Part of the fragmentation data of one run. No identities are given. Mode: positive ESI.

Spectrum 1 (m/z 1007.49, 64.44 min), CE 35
489.18 34
519.19 40
547.54 74
683.57 49
914.29 51
916.74 34
945.40 38
947.35 52
948.94 47
989.21 999

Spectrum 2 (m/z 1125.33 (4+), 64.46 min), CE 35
600.26 61
656.75 139
657.57 72
713.89 496
1023.97 145
1379.55 101
1427.59 56
1535.11 839
1535.94 999
1592.70 59

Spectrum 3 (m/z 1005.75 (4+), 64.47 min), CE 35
781.96 550
895.65 638
918.33 737
921.82 573
942.16 538
1081.25 886
1091.80 735
1142.24 595
1169.44 999
1228.43 546

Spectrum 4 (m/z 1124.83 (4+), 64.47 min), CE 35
600.28 90
657.06 130
705.79 75
713.24 104
714.01 331
1023.68 203
1533.79 142
1534.80 999
1535.76 183
1591.38 88

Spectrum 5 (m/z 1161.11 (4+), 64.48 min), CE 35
886.67 288
936.78 273
937.66 418
972.98 634
1348.94 746
1349.76 999
1385.44 552
1435.31 493
1484.93 236
1485.86 186

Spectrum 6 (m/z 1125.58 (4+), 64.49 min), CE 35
657.18 194
714.08 441
715.01 83
1024.13 241
1379.48 101
1534.75 154
1535.53 999
1536.28 408
1537.08 75
1592.96 86

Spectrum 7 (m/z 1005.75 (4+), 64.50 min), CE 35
914.99 654
923.81 751
948.21 573
961.34 538
1081.53 999
1091.91 727
1130.47 523
1215.66 517
1228.73 519
1260.04 619

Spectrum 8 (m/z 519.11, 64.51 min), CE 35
271.12 999
433.00 233
475.15 54
501.04 32

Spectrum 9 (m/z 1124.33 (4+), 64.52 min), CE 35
656.97 95
713.53 463
714.43 218
869.43 147
1023.50 290
1378.91 109
1426.99 103
1533.70 172
1534.66 999
1535.48 624

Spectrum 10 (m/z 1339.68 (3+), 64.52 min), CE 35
776.91 118
1371.18 426
1372.01 287
1421.85 261
1477.96 347
1478.86 529
1620.65 153
1621.56 999
1622.48 104
1634.88 123

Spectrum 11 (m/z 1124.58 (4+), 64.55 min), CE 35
657.16 235
713.62 173
714.40 189
1024.22 211
1378.95 84
1379.83 75
1427.77 75
1534.86 140
1535.73 999
1536.77 145

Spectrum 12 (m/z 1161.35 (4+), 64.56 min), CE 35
887.12 619
937.02 642
973.26 778
1348.43 271
1349.37 999
1350.06 429
1385.81 549
1434.98 552
1435.58 299
1485.15 417

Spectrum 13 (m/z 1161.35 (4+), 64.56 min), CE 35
886.83 194
972.81 365
973.57 166
1348.31 157
1349.25 999
1350.31 213
1385.02 165
1435.03 298
1435.73 183
1485.45 196

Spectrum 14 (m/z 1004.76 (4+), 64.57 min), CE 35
914.50 534
917.68 999
948.07 467
1081.08 542
1081.99 294
1091.31 579
1092.38 367
1130.19 378
1142.65 681
1169.61 407

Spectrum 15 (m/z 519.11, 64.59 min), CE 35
271.08 999
433.12 242
475.15 58
501.05 37

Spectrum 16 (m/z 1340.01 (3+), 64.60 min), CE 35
1371.17 515
1372.01 377
1384.32 178
1421.01 321
1421.97 323
1478.47 999
1479.40 195
1620.84 407
1621.57 994
1622.34 343

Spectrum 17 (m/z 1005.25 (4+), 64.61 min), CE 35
555.40 154
628.90 161
917.47 216
947.10 279
967.60 206
985.24 333
1081.23 999
1082.20 192
1169.62 546
1636.97 216

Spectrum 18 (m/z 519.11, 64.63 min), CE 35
271.13 999
433.11 184
475.19 38
501.18 45

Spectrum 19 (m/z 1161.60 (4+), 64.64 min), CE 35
887.02 297
937.05 366
973.24 526
973.87 231
1349.17 999
1349.78 550
1384.95 630
1434.99 435
1435.81 356
1484.89 385

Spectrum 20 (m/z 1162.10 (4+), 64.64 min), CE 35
887.17 313
937.21 365
972.66 207
973.67 463
1348.99 267
1349.87 999
1385.10 211
1385.92 244
1436.07 283
1485.97 232

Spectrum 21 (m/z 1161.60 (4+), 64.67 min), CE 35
886.67 379
937.38 224
972.72 251
973.44 180
1348.36 291
1349.37 999
1385.77 187
1435.32 358
1436.20 158
1485.09 201

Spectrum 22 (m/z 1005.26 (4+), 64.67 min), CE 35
461.67 395
917.96 444
922.19 461
1017.97 487
1141.89 999
1288.56 601
1370.61 738
1371.23 691
1384.38 909
1415.75 383

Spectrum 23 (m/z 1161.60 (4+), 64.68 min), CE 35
887.27 352
937.18 565
972.67 357
973.53 553
1349.65 999
1350.37 812
1385.75 578
1435.55 433
1436.19 515
1485.39 402

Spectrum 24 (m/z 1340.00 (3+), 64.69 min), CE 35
1370.51 254
1371.47 568
1420.54 165
1421.33 353
1477.89 345
1478.61 515
1620.01 141
1621.06 999
1621.75 359
1634.47 218

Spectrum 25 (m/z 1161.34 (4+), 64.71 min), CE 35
836.76 170
887.20 402
937.39 342
972.85 188
973.61 408
1349.82 999
1385.53 381
1386.47 219
1435.50 304
1542.41 211

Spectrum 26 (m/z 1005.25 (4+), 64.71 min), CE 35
495.14 395
514.22 336
795.17 999
843.34 342
915.00 666
948.35 769
988.59 385
1081.65 792
1130.78 374
1169.67 902

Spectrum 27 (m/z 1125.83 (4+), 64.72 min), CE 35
657.11 143
705.27 114
714.12 356
714.93 167
1024.19 311
1380.10 235
1535.06 97
1535.74 776
1536.40 999
1537.35 251

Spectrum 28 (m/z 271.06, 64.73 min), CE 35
153.00 258
203.08 539
211.18 99
225.14 96
229.13 110
235.11 107
243.12 104
252.21 165
253.05 999
271.06 886

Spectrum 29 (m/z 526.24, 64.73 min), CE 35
353.20 978
396.49 734
480.30 819
483.39 457
490.09 999
490.99 628
494.28 696
495.28 717
502.95 539
509.11 761

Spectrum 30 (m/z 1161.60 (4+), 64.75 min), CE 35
886.94 471
937.15 450
972.72 402
973.42 568
1348.93 625
1349.73 999
1384.73 277
1385.82 486
1435.52 319
1542.09 281

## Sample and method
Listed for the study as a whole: Petroselinum crispum, blank sample
Acquired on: LTQ-FT (Thermo Fisher Scientific)
Sample: tissue: shoot; treatment: greenhouse grown, 15N labeled; organism: Petroselinum crispum
Project: LC-MS analysis of parsley
Accession: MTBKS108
